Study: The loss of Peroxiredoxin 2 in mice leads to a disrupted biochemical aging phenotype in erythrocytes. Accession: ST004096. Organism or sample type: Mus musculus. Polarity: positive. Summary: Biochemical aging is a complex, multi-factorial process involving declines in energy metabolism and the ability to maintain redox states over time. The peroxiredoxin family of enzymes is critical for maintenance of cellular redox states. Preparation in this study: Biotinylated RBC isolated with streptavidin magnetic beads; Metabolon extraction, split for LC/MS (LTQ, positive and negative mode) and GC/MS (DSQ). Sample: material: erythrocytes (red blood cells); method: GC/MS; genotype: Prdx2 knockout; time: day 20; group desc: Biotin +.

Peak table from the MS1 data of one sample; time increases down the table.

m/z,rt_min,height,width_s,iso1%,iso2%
311.4,13.23,1.9e5,5,-,-
129.1,13.23,6.9e4,2,-,-
313.5,13.23,5.9e4,2,-,-
310.2,13.24,5.8e4,1,-,-
148.1,13.24,8.3e4,3,-,-
77.2,13.24,6.3e4,2,-,-
429.2,13.25,6.1e4,2,-,-
295.2,13.25,5.7e4,1,-,-
221.2,13.25,1.6e5,1,-,-
72.4,13.25,1.4e5,3,-,-
355.2,13.25,8.0e4,2,-,-
217.3,13.25,6.8e4,2,-,-
342.1,13.25,6.3e4,3,-,-
205.5,13.26,6.2e4,3,-,-
95.1,13.27,6.3e4,1,-,-
135.3,13.28,7.4e4,2,15,-
72.1,13.29,7.5e4,2,-,-
267.1,13.29,6.6e4,2,-,-
119.0,13.29,6.0e4,3,-,-
210.2,13.29,6.0e4,1,-,-
193.2,13.30,8.0e4,1,-,-
340.6,13.30,5.9e4,1,-,-
149.1,13.31,6.5e4,2,-,-
131.2,13.32,6.8e4,5,-,-
205.0,13.32,6.2e4,4,-,-
299.0,13.34,1.0e5,2,-,-
72.5,13.34,2.0e5,3,-,-
273.3,13.36,8.9e4,1,-,-
156.2,13.37,1.1e5,1,-,-
548.4,13.37,9.9e4,2,-,-
346.2,13.37,8.6e4,1,-,-
72.1,13.37,8.5e4,2,-,-
132.2,13.37,8.0e4,2,-,-
283.2,13.37,7.3e4,6,-,-
100.0,13.37,7.2e4,1,-,-
95.0,13.37,6.1e4,2,-,-
274.2,13.37,5.8e4,2,-,-
133.1,13.37,1.5e5,2,-,-
74.1,13.37,1.2e5,2,-,-
299.2,13.37,1.1e5,2,-,-
